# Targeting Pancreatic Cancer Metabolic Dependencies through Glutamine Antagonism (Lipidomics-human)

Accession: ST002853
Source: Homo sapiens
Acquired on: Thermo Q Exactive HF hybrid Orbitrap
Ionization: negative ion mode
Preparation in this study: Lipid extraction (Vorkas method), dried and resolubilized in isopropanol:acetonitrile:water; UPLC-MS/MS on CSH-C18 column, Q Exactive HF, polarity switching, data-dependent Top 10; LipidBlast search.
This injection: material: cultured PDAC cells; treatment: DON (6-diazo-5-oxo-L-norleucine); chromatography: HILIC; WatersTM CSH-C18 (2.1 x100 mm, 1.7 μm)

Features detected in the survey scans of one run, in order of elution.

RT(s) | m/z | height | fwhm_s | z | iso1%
105 | 107.024 | 4.4e4 | 12 | - | -
105 | 126.904 | 2.0e4 | 13 | - | -
106 | 77.746 | 2.4e4 | 11 | - | -
108 | 77.769 | 2.3e4 | 9 | - | -
109 | 169.097 | 7.0e4 | 35 | 1 | 8
109 | 188.938 | 6.2e4 | 104 | - | -
109 | 190.073 | 4.6e4 | 15 | - | -
109 | 121.473 | 4.0e4 | 9 | - | -
109 | 121.517 | 3.1e4 | 7 | - | -
109 | 77.745 | 3.0e4 | 15 | - | -
109 | 94.996 | 2.7e4 | 12 | - | -
109 | 91.037 | 2.2e4 | 20 | - | -
110 | 106.060 | 1.2e5 | 5 | 1 | 4
110 | 108.019 | 7.8e4 | 5 | - | -
110 | 107.015 | 6.1e4 | 13 | - | -
110 | 107.055 | 6.1e4 | 11 | - | -
110 | 216.088 | 4.9e4 | 13 | - | -
110 | 68.013 | 4.6e4 | 9 | - | -
110 | 173.083 | 4.4e4 | 19 | - | -
110 | 121.040 | 4.1e4 | 53 | - | -
110 | 187.062 | 3.8e4 | 11 | - | -
110 | 258.920 | 3.7e4 | 32 | - | -
110 | 134.071 | 3.3e4 | 9 | - | -
110 | 84.019 | 2.5e4 | 29 | - | -
110 | 161.082 | 2.3e4 | 95 | - | -
110 | 121.475 | 2.3e4 | 9 | - | -
110 | 121.496 | 2.3e4 | 9 | - | -
110 | 77.746 | 2.1e4 | 4 | - | -
110 | 121.519 | 2.1e4 | 4 | - | -
111 | 147.066 | 1.2e5 | 9 | 1 | 5
111 | 175.062 | 1.0e5 | 9 | - | -
111 | 189.077 | 8.0e4 | 13 | - | -
111 | 162.066 | 7.2e4 | 7 | - | -
111 | 172.062 | 6.3e4 | 16 | - | -
111 | 202.073 | 5.2e4 | 9 | - | -
111 | 146.071 | 5.1e4 | 11 | - | -
111 | 89.013 | 4.9e4 | 7 | - | -
111 | 210.077 | 4.4e4 | 9 | - | -
111 | 160.051 | 4.3e4 | 8 | - | -
111 | 185.082 | 4.1e4 | 11 | - | -
111 | 116.024 | 3.7e4 | 9 | - | -
111 | 228.088 | 3.6e4 | 8 | - | -
111 | 121.472 | 3.3e4 | 8 | - | -
111 | 121.516 | 3.1e4 | 7 | - | -
111 | 156.056 | 3.1e4 | 9 | - | -
111 | 183.066 | 2.9e4 | 54 | - | -
111 | 158.045 | 2.8e4 | 66 | - | -
111 | 121.028 | 2.8e4 | 17 | - | -
111 | 77.768 | 2.7e4 | 7 | - | -
111 | 107.024 | 2.6e4 | 8 | - | -
111 | 173.046 | 2.6e4 | 9 | - | -
111 | 230.104 | 2.6e4 | 19 | - | -
111 | 119.024 | 2.4e4 | 8 | - | -
111 | 121.495 | 2.3e4 | 12 | - | -
111 | 199.073 | 2.2e4 | 11 | - | -
111 | 77.779 | 2.1e4 | 8 | - | -
111 | 174.067 | 2.0e4 | 23 | - | -
113 | 119.060 | 2.9e4 | 11 | - | -
114 | 121.515 | 2.2e4 | 7 | - | -
117 | 146.965 | 4.4e4 | 27 | - | -
117 | 125.899 | 2.6e4 | 12 | - | -
117 | 198.953 | 2.5e4 | 64 | - | -
118 | 114.935 | 8.5e4 | 7 | - | -
118 | 154.946 | 5.9e4 | 26 | - | -
118 | 146.964 | 4.1e4 | 24 | - | -
118 | 94.963 | 3.6e4 | 15 | - | -
120 | 169.097 | 7.5e4 | 15 | 1 | 7
120 | 156.942 | 6.8e4 | 11 | - | -
120 | 320.894 | 2.1e4 | 31 | - | -
120 | 220.935 | 2.0e4 | 27 | - | -
120 | 298.912 | 1.9e4 | 5 | - | -
121 | 82.029 | 7.0e4 | 7 | - | -
121 | 162.066 | 4.7e4 | 7 | - | -
121 | 121.516 | 3.1e4 | 9 | - | -
121 | 173.046 | 2.5e4 | 7 | - | -
121 | 188.057 | 2.0e4 | 14 | - | -
121 | 117.019 | 2.0e4 | 5 | - | -
121 | 77.745 | 1.9e4 | 11 | - | -
122 | 106.059 | 1.2e5 | 5 | - | -
122 | 172.062 | 7.2e4 | 5 | - | -
122 | 144.056 | 5.3e4 | 12 | - | -
122 | 107.015 | 4.4e4 | 11 | - | -
122 | 173.082 | 3.9e4 | 7 | - | -
122 | 121.517 | 2.4e4 | 5 | - | -
124 | 169.097 | 5.8e4 | 15 | - | -
124 | 94.962 | 3.2e4 | 14 | - | -
124 | 91.005 | 2.2e4 | 14 | - | -
125 | 167.057 | 2.0e4 | 15 | - | -
128 | 157.123 | 4.7e4 | 14 | - | -
128 | 156.942 | 4.4e4 | 15 | - | -
129 | 173.083 | 3.6e4 | 8 | - | -
129 | 77.768 | 2.3e4 | 11 | - | -
129 | 119.060 | 1.9e4 | 15 | - | -
129 | 135.067 | 1.9e4 | 20 | - | -
130 | 147.067 | 1.0e5 | 4 | - | -
130 | 108.019 | 6.9e4 | 8 | - | -
130 | 108.038 | 5.8e4 | 17 | - | -
130 | 107.015 | 5.2e4 | 7 | - | -
130 | 121.040 | 3.7e4 | 10 | - | -
130 | 184.062 | 1.9e4 | 12 | - | -
